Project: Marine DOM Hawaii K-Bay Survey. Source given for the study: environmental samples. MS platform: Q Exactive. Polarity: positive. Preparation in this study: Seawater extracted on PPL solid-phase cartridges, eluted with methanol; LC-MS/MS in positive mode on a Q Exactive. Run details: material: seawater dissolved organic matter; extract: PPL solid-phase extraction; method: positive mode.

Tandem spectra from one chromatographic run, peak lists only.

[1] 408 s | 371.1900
[83.0490, 6%], [121.1016, 6%], [124.0867, 11%], [130.0855, 6%],
[135.0801, 7%], [143.0859, 7%], [157.1007, 6%], [159.1170, 9%],
[163.0760, 8%], [203.1076, 7%], [217.1216, 6%], [245.1189, 7%],
[277.1444, 6%], [291.1586, 10%], [295.1187, 7%], [295.1550, 7%],
[319.1528, 6%], [326.1874, 7%], [331.1534, 19%], [337.1655, 12%],
[355.1757, 7%], [371.1870, 100%]

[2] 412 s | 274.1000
[84.9599, 30%], [95.0861, 5%], [109.1005, 6%], [149.0490, 6%],
[166.9951, 90%], [167.9960, 7%], [168.9736, 5%], [173.0056, 25%],
[176.9393, 5%], [182.9903, 100%], [189.0802, 5%], [210.9507, 89%],
[228.9608, 36%], [230.1166, 27%], [232.9286, 25%], [234.1465, 42%],
[246.9433, 5%], [247.1220, 8%], [250.9392, 16%], [251.0893, 70%],
[252.0909, 8%], [257.1166, 6%]

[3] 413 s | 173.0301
[80.9928, 2%], [97.0077, 3%], [99.0033, 11%], [104.0084, 2%],
[122.0193, 61%], [132.0036, 22%], [150.0143, 100%], [151.0181, 4%],
[173.0305, 3%]

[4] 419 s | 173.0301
[97.0077, 3%], [99.0033, 12%], [104.0087, 2%], [122.0193, 61%],
[132.0037, 23%], [150.0143, 100%], [151.0181, 4%], [173.0303, 3%]

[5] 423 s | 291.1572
[90.9765, 6%], [97.0648, 6%], [133.1015, 7%], [157.1010, 10%],
[159.1158, 5%], [160.1958, 5%], [161.0966, 6%], [175.1114, 5%],
[231.1375, 7%], [245.1298, 8%], [245.1537, 7%], [248.0794, 6%],
[251.0886, 5%], [273.1161, 5%], [273.1490, 17%], [273.1844, 7%],
[291.1568, 100%]

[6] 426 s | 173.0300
[97.0077, 2%], [99.0033, 11%], [122.0193, 64%], [132.0037, 22%],
[150.0144, 100%], [151.0182, 5%], [173.0303, 3%]

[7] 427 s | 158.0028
[78.9972, 10%], [90.9477, 3%], [90.9767, 2%], [97.0077, 43%],
[106.9920, 45%], [125.0026, 100%], [125.9610, 3%], [128.9507, 10%],
[130.0080, 2%], [135.9453, 5%], [146.9614, 6%], [148.0184, 3%],
[153.9561, 4%]

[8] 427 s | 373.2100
[81.0698, 45%], [90.9766, 37%], [119.0857, 50%], [141.0710, 37%],
[147.1173, 54%], [153.0000, 41%], [199.1122, 50%], [217.2667, 49%],
[219.1353, 44%], [290.0788, 50%], [304.8233, 40%], [322.6964, 45%],
[333.1299, 47%], [333.1675, 100%], [351.8687, 44%], [355.1916, 84%]

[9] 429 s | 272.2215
[100.0758, 74%], [101.0790, 5%], [105.0695, 3%], [124.0869, 3%],
[160.0972, 100%], [161.1005, 5%], [208.9549, 44%], [226.9666, 10%],
[227.1435, 3%], [230.1398, 3%], [254.9648, 40%], [272.2209, 51%]

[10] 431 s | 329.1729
[81.0702, 3%], [84.9599, 4%], [90.9766, 28%], [98.9844, 7%],
[109.0646, 4%], [124.0871, 30%], [165.1136, 20%], [166.0986, 6%],
[207.1243, 30%], [220.9344, 15%], [253.1424, 4%], [269.1137, 4%],
[295.1548, 4%], [305.2218, 3%], [329.1717, 100%]

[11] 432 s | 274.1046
[84.9598, 16%], [119.0859, 4%], [161.0971, 3%], [166.9951, 95%],
[168.9740, 12%], [173.0057, 28%], [182.9901, 100%], [183.9902, 11%],
[210.9509, 51%], [228.9611, 23%], [229.1605, 4%], [232.9290, 16%],
[233.1170, 4%], [247.1816, 5%], [250.9377, 5%], [251.0645, 5%],
[251.0888, 71%], [252.0906, 15%], [256.9636, 5%], [257.1174, 5%],
[257.1537, 6%], [274.1054, 11%]

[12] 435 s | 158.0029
[78.9973, 9%], [88.9685, 2%], [90.9768, 2%], [97.0077, 40%],
[106.9920, 45%], [125.0026, 100%], [125.9609, 3%], [126.0061, 2%],
[128.9508, 10%], [135.9455, 5%], [146.9614, 6%], [148.0185, 3%],
[153.9561, 4%], [158.0029, 2%]

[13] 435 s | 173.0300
[97.0076, 2%], [99.0034, 11%], [100.1121, 2%], [122.0193, 64%],
[132.0037, 22%], [150.0143, 100%], [151.0182, 5%], [173.0301, 4%]

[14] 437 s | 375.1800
[81.0702, 9%], [107.0856, 6%], [121.1015, 7%], [133.8529, 5%],
[152.1261, 5%], [211.1479, 5%], [227.1429, 5%], [241.1244, 8%],
[311.1632, 6%], [335.1464, 5%], [353.0549, 5%], [375.1752, 100%]

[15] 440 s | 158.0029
[78.9973, 9%], [90.9477, 2%], [90.9768, 3%], [97.0077, 43%],
[106.9920, 45%], [125.0026, 100%], [125.9611, 2%], [128.9508, 10%],
[135.9454, 5%], [146.9614, 7%], [148.0184, 3%], [153.9559, 3%]

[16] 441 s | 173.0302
[97.0077, 3%], [99.0034, 12%], [122.0193, 62%], [132.0037, 19%],
[150.0144, 100%], [151.0181, 5%], [173.0303, 3%]

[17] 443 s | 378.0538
[94.0390, 4%], [95.0854, 5%], [124.0497, 15%], [137.0577, 21%],
[149.0823, 4%], [149.0963, 4%], [150.0893, 20%], [159.1168, 4%],
[193.1203, 12%], [220.1313, 100%], [221.1351, 18%], [250.1417, 5%],
[251.1489, 5%], [269.1536, 4%], [297.1495, 4%], [315.1584, 11%],
[333.1693, 5%], [343.1545, 8%], [343.1912, 5%], [361.1628, 11%],
[361.2035, 9%], [378.0546, 98%]

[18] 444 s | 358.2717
[90.9759, 1%], [91.0540, 1%], [95.0859, 2%], [97.1311, 1%],
[104.0705, 1%], [109.0645, 1%], [145.1014, 1%], [155.8488, 1%],
[157.1012, 1%], [161.0954, 1%], [167.1072, 1%], [173.0964, 2%],
[175.1129, 1%], [179.8685, 1%], [341.1740, 2%], [358.2745, 100%]

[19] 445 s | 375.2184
[83.0491, 2%], [90.9768, 3%], [93.0701, 2%], [102.9914, 2%],
[105.0702, 3%], [131.0857, 2%], [133.1013, 2%], [151.0751, 2%],
[187.1109, 2%], [207.1173, 3%], [335.1837, 3%], [339.1938, 4%],
[357.2065, 4%], [358.2105, 3%], [375.2148, 100%]

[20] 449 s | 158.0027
[78.9972, 10%], [90.9477, 2%], [90.9768, 3%], [97.0076, 43%],
[106.9920, 44%], [125.0025, 100%], [125.9611, 2%], [128.9507, 10%],
[130.0079, 2%], [135.9454, 5%], [146.9613, 7%], [148.0186, 3%],
[153.9559, 4%]

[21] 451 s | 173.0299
[97.0077, 2%], [99.0033, 9%], [104.0087, 2%], [122.0193, 63%],
[132.0036, 21%], [150.0143, 100%], [151.0182, 4%], [173.0300, 3%]

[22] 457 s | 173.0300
[97.0077, 2%], [99.0033, 10%], [100.1120, 2%], [104.0090, 2%],
[122.0193, 58%], [132.0036, 21%], [150.0143, 100%], [151.0181, 4%],
[173.0302, 3%]

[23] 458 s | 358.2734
[107.0856, 1%], [119.0858, 1%], [185.0952, 1%], [221.1190, 1%],
[295.1648, 1%], [330.8946, 1%], [341.1384, 2%], [341.1752, 1%],
[341.2106, 1%], [358.2740, 100%]

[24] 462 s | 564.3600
[81.8902, 4%], [126.9048, 5%], [140.0676, 7%], [187.1127, 5%],
[363.2252, 27%], [377.2397, 35%], [382.4407, 6%], [392.0283, 5%],
[455.2357, 5%], [564.3622, 100%]

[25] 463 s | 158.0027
[78.9972, 9%], [90.9476, 2%], [90.9767, 3%], [97.0076, 41%],
[106.9920, 41%], [125.0025, 100%], [125.9609, 2%], [128.9507, 9%],
[135.9453, 5%], [146.9613, 6%], [148.0185, 3%], [153.9559, 3%]

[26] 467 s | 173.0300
[97.0077, 2%], [99.0033, 12%], [100.1119, 2%], [122.0193, 63%],
[132.0036, 21%], [150.0142, 100%], [151.0179, 4%], [173.0304, 2%]

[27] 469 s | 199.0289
[78.9973, 5%], [88.9685, 7%], [97.0076, 16%], [100.0759, 3%],
[106.9920, 47%], [107.9503, 4%], [114.9715, 3%], [125.0025, 100%],
[125.9611, 4%], [128.9507, 38%], [130.0081, 2%], [135.9453, 13%],
[146.9613, 25%], [148.0182, 3%], [153.9560, 8%], [158.0029, 49%],
[158.9613, 11%], [159.0067, 3%], [176.0134, 31%], [176.9720, 3%],
[177.0169, 2%]

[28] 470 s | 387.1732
[95.0856, 1%], [107.0856, 2%], [119.0861, 1%], [324.0577, 2%],
[346.8960, 2%], [347.1465, 2%], [364.9093, 2%], [370.2062, 2%],
[375.1012, 2%], [387.1717, 100%]

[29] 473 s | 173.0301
[97.0075, 2%], [99.0033, 11%], [122.0193, 64%], [132.0036, 23%],
[150.0143, 100%], [151.0180, 4%], [173.0299, 3%]

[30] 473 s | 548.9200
[87.0077, 11%], [127.0390, 100%], [128.0426, 9%], [145.0496, 59%],
[146.0531, 5%], [207.0687, 10%], [249.0795, 5%]

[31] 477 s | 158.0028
[78.9972, 10%], [90.9478, 2%], [90.9767, 4%], [97.0077, 43%],
[106.9920, 45%], [125.0025, 100%], [128.9507, 9%], [130.0079, 2%],
[135.9454, 4%], [146.9614, 6%], [148.0184, 3%], [153.9559, 4%]

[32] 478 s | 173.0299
[97.0077, 2%], [99.0033, 11%], [122.0193, 66%], [132.0036, 22%],
[150.0143, 100%], [151.0180, 5%], [173.0297, 3%]

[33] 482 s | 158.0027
[78.9972, 9%], [90.9767, 3%], [97.0076, 42%], [106.9919, 45%],
[125.0025, 100%], [125.9609, 2%], [128.9507, 9%], [135.9455, 4%],
[146.9613, 6%], [148.0184, 3%], [153.9560, 3%]

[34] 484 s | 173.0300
[97.0077, 2%], [99.0033, 12%], [122.0192, 62%], [132.0036, 21%],
[150.0142, 100%], [151.0179, 4%], [173.0303, 3%]

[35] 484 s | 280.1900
[82.9451, 19%], [85.0646, 3%], [90.9766, 7%], [104.0072, 3%],
[157.1222, 57%], [158.1266, 4%], [175.1111, 5%], [193.0854, 7%],
[214.2377, 3%], [216.9499, 6%], [234.9536, 35%], [257.9678, 29%],
[263.1626, 8%], [280.1873, 100%]

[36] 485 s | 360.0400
[81.0183, 14%], [94.0264, 24%], [133.1016, 16%], [136.0371, 20%],
[151.0961, 25%], [160.1090, 20%], [187.1114, 19%], [213.1259, 23%],
[233.1388, 100%], [245.7518, 17%], [343.1911, 32%]

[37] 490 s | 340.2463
[80.9480, 5%], [90.9771, 3%], [93.9478, 2%], [107.0854, 3%],
[115.1057, 2%], [117.9453, 2%], [211.8834, 2%], [264.1923, 3%],
[305.2016, 2%], [308.2190, 11%], [309.2208, 3%], [340.2463, 100%]

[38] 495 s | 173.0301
[99.0033, 11%], [122.0193, 57%], [132.0036, 20%], [145.0356, 2%],
[150.0143, 100%], [151.0181, 4%], [173.0301, 3%]

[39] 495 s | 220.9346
[90.9768, 86%], [91.0542, 12%], [119.0493, 38%], [135.0442, 13%],
[156.9744, 10%], [163.0392, 28%], [163.0751, 10%], [165.0919, 2%],
[174.9850, 100%], [175.9846, 6%], [178.1229, 39%], [179.9903, 6%],
[198.0008, 43%], [199.0002, 2%]

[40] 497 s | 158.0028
[78.9972, 9%], [90.9768, 4%], [97.0077, 42%], [102.0914, 8%],
[106.9920, 41%], [125.0026, 100%], [128.9508, 9%], [135.9454, 4%],
[146.9614, 7%], [148.0184, 3%], [153.9561, 4%]

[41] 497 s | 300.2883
[82.0133, 1%], [89.0598, 1%], [89.9337, 1%], [95.0853, 2%],
[103.0434, 1%], [160.1334, 1%], [186.2220, 3%], [204.0918, 1%],
[220.9878, 1%], [236.9204, 2%], [236.9491, 2%], [283.1712, 1%],
[300.2894, 100%]

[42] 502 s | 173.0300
[97.0077, 2%], [99.0033, 11%], [122.0192, 61%], [132.0036, 21%],
[150.0142, 100%], [151.0183, 4%], [173.0296, 3%]

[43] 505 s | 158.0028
[78.9972, 9%], [90.9767, 4%], [97.0077, 41%], [102.0914, 6%],
[106.9920, 43%], [125.0026, 100%], [125.9610, 2%], [128.9507, 8%],
[135.9454, 4%], [146.9614, 6%], [148.0186, 3%], [153.9560, 4%]

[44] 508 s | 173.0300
[97.0077, 2%], [99.0033, 10%], [104.0084, 2%], [122.0192, 65%],
[132.0036, 21%], [150.0142, 100%], [151.0181, 3%], [173.0304, 2%]

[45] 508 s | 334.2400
[81.0702, 5%], [85.0645, 4%], [107.0850, 7%], [109.1014, 5%],
[119.0856, 4%], [135.1167, 4%], [145.1010, 5%], [161.0965, 4%],
[183.1161, 4%], [185.0971, 4%], [271.1680, 6%], [271.2038, 4%],
[284.7699, 4%], [317.1748, 9%], [317.2107, 5%], [329.1259, 4%],
[334.2351, 100%]

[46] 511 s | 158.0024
[78.9972, 9%], [90.9478, 2%], [90.9767, 4%], [97.0077, 43%],
[102.0914, 4%], [106.9920, 44%], [125.0026, 100%], [125.9612, 2%],
[128.9508, 9%], [135.9454, 4%], [146.9613, 6%], [148.0186, 3%],
[153.9560, 3%]

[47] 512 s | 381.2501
[87.0442, 100%], [142.0267, 9%], [203.1276, 3%], [240.2327, 6%],
[323.2460, 8%], [324.2499, 2%], [341.1727, 2%], [381.2531, 32%]

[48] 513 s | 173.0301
[97.0075, 2%], [99.0033, 10%], [104.0087, 2%], [122.0193, 59%],
[132.0036, 22%], [150.0143, 100%], [151.0180, 4%], [173.0304, 4%]

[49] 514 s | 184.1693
[84.9598, 100%], [86.0967, 6%], [97.9914, 3%], [102.9702, 23%],
[114.9565, 7%], [115.9638, 5%], [116.0020, 3%], [116.9719, 12%],
[117.9798, 16%], [120.9806, 7%], [125.9866, 6%], [132.9666, 5%],
[134.0123, 4%], [143.9970, 18%], [161.9694, 5%], [162.0075, 22%],
[180.0177, 4%], [184.1695, 48%]

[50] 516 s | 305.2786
[81.0701, 4%], [90.9765, 3%], [93.8806, 2%], [95.0857, 5%],
[106.9323, 2%], [107.9668, 5%], [113.0597, 74%], [114.0631, 44%],
[115.0643, 3%], [129.0185, 28%], [139.0022, 4%], [157.0131, 3%],
[185.0810, 10%], [186.0842, 3%], [196.1692, 18%], [201.1287, 3%],
[211.1695, 3%], [228.1959, 100%], [228.2174, 5%], [229.1989, 20%],
[241.2279, 13%], [245.1526, 2%]

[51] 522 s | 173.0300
[97.0077, 3%], [99.0033, 11%], [122.0193, 63%], [132.0036, 21%],
[150.0142, 100%], [151.0177, 4%], [173.0303, 3%]

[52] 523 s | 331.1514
[93.0707, 5%], [110.8951, 6%], [157.1026, 5%], [161.0601, 6%],
[168.0915, 5%], [229.1334, 27%], [299.1359, 6%], [303.1682, 6%],
[313.1794, 8%], [331.1521, 100%]

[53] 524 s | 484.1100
[84.0809, 34%], [101.0597, 20%], [130.0862, 100%], [131.0899, 8%]

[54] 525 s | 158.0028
[78.9972, 9%], [90.9767, 4%], [97.0076, 43%], [102.0914, 5%],
[106.9920, 44%], [125.0025, 100%], [128.9508, 9%], [130.0083, 2%],
[135.9454, 5%], [146.9613, 6%], [148.0185, 3%], [153.9559, 3%]

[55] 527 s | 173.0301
[97.0075, 2%], [99.0033, 12%], [122.0192, 64%], [132.0035, 21%],
[150.0142, 100%], [151.0180, 5%], [173.0302, 3%]

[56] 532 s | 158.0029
[78.9972, 11%], [90.9767, 6%], [97.0077, 45%], [102.0913, 4%],
[106.9920, 46%], [125.0026, 100%], [126.0059, 2%], [128.9508, 8%],
[130.0078, 2%], [135.9454, 4%], [146.9613, 6%], [148.0184, 3%],
[153.9559, 4%]

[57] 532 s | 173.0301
[97.0076, 3%], [99.0033, 12%], [122.0193, 62%], [132.0036, 22%],
[150.0143, 100%], [151.0181, 5%], [173.0304, 3%]

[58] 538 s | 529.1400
[84.9597, 8%], [207.0323, 6%], [225.0437, 35%], [226.0470, 3%],
[243.0542, 11%], [251.0226, 35%], [252.0258, 4%], [269.0331, 49%],
[270.0368, 6%], [307.0482, 100%], [308.0519, 20%], [325.0593, 57%],
[326.0635, 12%], [348.0757, 4%]

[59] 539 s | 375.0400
[90.9768, 3%], [130.0865, 4%], [226.2171, 3%], [245.0784, 100%],
[246.0820, 15%], [331.1897, 6%]

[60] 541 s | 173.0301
[97.0078, 3%], [99.0034, 12%], [100.1120, 2%], [122.0193, 65%],
[132.0037, 21%], [150.0144, 100%], [151.0180, 4%], [173.0307, 3%]

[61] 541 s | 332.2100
[81.0700, 3%], [93.0700, 3%], [95.0857, 4%], [98.9683, 2%],
[109.1012, 3%], [114.0550, 5%], [128.9540, 3%], [133.1008, 4%],
[147.1177, 3%], [149.1335, 3%], [156.0657, 100%], [157.0693, 9%],
[163.1130, 3%], [184.0603, 3%], [200.0519, 2%], [214.2052, 3%],
[214.9805, 3%], [230.1391, 14%], [278.2216, 2%], [279.2307, 5%],
[287.2003, 2%], [315.1958, 3%]

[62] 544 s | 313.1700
[83.0858, 88%], [93.0698, 76%], [194.0275, 80%], [255.1245, 98%],
[268.0942, 100%], [273.1444, 100%]

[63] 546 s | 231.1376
[95.0859, 6%], [98.9767, 5%], [103.8775, 6%], [109.8553, 6%],
[189.1132, 7%], [190.0969, 25%], [208.9551, 100%], [226.9656, 26%]
